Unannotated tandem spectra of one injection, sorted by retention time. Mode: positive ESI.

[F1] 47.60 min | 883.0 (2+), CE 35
1087.6 100
678.3 52
579.1 13
771.0 11
1186.7 9
1088.8 3
561.1 2
355.2 2
686.8 2

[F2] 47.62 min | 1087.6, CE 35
728.5 100
840.5 16
727.3 13
481.3 12
1069.6 10
941.6 8
710.5 6
368.3 5
843.6 5
560.4 3

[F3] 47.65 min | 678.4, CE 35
579.3 100
454.3 35
355.3 34
561.2 21
650.5 16
578.6 16
393.1 13
659.4 13
649.5 12
532.1 12

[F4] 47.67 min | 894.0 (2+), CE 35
1059.5 100
728.5 72
1109.6 68
1060.6 47
1110.7 33
729.5 21
579.3 20
1087.6 16
781.9 15
700.4 14

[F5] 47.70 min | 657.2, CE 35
366.1 100
647.4 42
204.1 40
469.4 17
638.6 16
597.5 15
470.4 15
639.4 14
598.4 13
274.2 11

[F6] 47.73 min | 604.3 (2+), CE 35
554.9 100
590.5 41
545.9 25
586.3 22
432.8 21
1011.6 15
482.5 12
1108.7 12
540.1 12
585.3 10

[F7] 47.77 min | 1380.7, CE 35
710.5 100
1363.7 61
1362.7 60
1345.8 20
1196.6 15
1350.8 9
1307.1 7
1344.9 6
1121.9 6
1139.6 6

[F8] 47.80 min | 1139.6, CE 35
710.5 100
1122.7 32
1121.8 18
1120.9 7
1109.7 6
1112.8 6
1104.6 5
800.4 4
1118.2 4
825.4 4

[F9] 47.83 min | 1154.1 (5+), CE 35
1278.4 100
1136.4 39
1205.8 29
1137.2 21
1139.8 19
1607.3 18
1135.6 16
1234.1 15
1242.1 15
1318.5 14

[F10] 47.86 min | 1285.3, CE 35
1227.4 100
1238.0 88
1212.9 48
1176.2 40
657.3 33
1165.4 29
1255.8 27
1267.3 23
1236.2 22
1245.0 21

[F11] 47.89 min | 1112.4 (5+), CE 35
1225.3 100
1196.4 58
1053.5 56
1171.7 48
1202.0 43
1343.6 42
1253.4 40
1282.1 37
959.6 37
1437.7 35

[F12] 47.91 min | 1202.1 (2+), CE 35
1824.1 100
1825.0 84
710.4 40
1480.7 34
580.3 29
1923.1 21
1309.7 18
1807.0 18
1924.1 18
1693.8 17

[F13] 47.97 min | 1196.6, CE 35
710.5 100
1179.7 51
1178.7 47
1161.6 10
1166.6 5
1160.6 5
693.4 5
1131.6 4
825.6 4
1148.8 4

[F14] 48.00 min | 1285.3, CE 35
1212.5 100
1161.7 37
1237.8 36
1213.3 30
1239.7 30
1252.8 29
941.9 26
1263.8 25
1248.8 21
1231.7 18

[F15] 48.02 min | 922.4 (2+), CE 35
899.8 100
1522.7 82
1669.4 45
1003.6 39
856.6 32
1132.6 31
549.4 27
988.3 27
712.6 27
841.2 27

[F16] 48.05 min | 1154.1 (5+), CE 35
1136.5 100
1278.4 96
1205.8 85
1287.7 66
1124.8 61
1022.3 52
1096.2 51
1121.5 43
972.2 42
1224.0 41

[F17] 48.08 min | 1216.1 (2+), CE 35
1824.0 100
1825.0 56
1196.7 36
509.2 33
608.2 25
1380.9 19
710.5 17
1197.8 17
1309.8 15
1202.3 15

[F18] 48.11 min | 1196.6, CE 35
710.5 100
1178.7 48
1179.6 44
1161.6 7
825.6 5
1160.8 4
1166.7 4
693.4 4
675.5 4
1052.7 3

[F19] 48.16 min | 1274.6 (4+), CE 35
1201.9 100
1480.3 42
1165.4 29
1426.5 14
1250.7 12
1431.7 12
1161.4 11
1377.7 6
1124.8 5
1602.3 3

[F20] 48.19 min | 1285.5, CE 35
1212.6 100
1212.0 35
1175.7 22
1161.4 14
1269.9 11
1176.6 11
1214.0 10
1136.1 10
1248.5 9
1246.2 9

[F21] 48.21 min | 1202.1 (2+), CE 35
1481.3 100
1165.9 97
1824.0 91
1480.6 87
1427.2 81
1825.0 80
1134.8 70
1432.2 66
1162.1 64
1378.3 38

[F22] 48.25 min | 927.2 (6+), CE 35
904.0 100
1201.2 88
858.5 60
900.3 54
968.4 51
1157.7 48
780.1 48
1138.5 45
882.2 44
1144.2 43

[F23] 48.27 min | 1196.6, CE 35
710.5 100
1179.6 53
1178.7 49
1161.7 8
1160.8 5
1166.7 5
1131.8 4
452.3 4
1052.6 4
693.4 3

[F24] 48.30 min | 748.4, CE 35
631.3 100
730.4 66
580.3 55
720.4 48
603.3 46
649.4 44
702.4 34
534.3 28
405.1 9
481.3 8

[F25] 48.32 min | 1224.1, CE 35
1206.0 100
1206.8 69
1194.2 47
984.1 34
1178.7 27
1197.6 27
953.9 27
992.7 24
1041.7 24
974.7 22

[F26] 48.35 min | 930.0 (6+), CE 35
907.1 100
1205.2 100
758.5 88
1144.6 67
1133.6 64
1138.5 59
903.5 57
998.8 48
1183.6 47
882.3 45

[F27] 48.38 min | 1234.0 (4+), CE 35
1161.3 100
1426.4 64
1377.6 45
1124.8 29
1215.8 22
1372.3 20
1201.9 19
1194.7 12
1547.7 10
1162.0 10

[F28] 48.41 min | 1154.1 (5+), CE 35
1278.3 100
1205.7 47
1278.9 38
1607.4 35
1370.0 32
1206.3 24
1023.2 20
1031.9 19
1139.0 17
1242.2 15

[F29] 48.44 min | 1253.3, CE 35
1202.5 100
1216.9 57
1204.3 47
1172.0 13
1207.6 12
1235.5 12
1125.7 11
1213.3 10
1162.1 10
1230.9 9

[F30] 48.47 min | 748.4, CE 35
631.4 100
730.3 67
580.5 52
720.5 48
603.4 48
649.4 44
702.3 39
534.3 23
481.3 11
579.8 10

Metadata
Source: Homo sapiens
Acquired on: Thermo LTQ XL
Method: gel loaded with 2ug_Protein
Fraction: gel slice E
Treatment: exercise on treadmill
Material: sweat
Sample: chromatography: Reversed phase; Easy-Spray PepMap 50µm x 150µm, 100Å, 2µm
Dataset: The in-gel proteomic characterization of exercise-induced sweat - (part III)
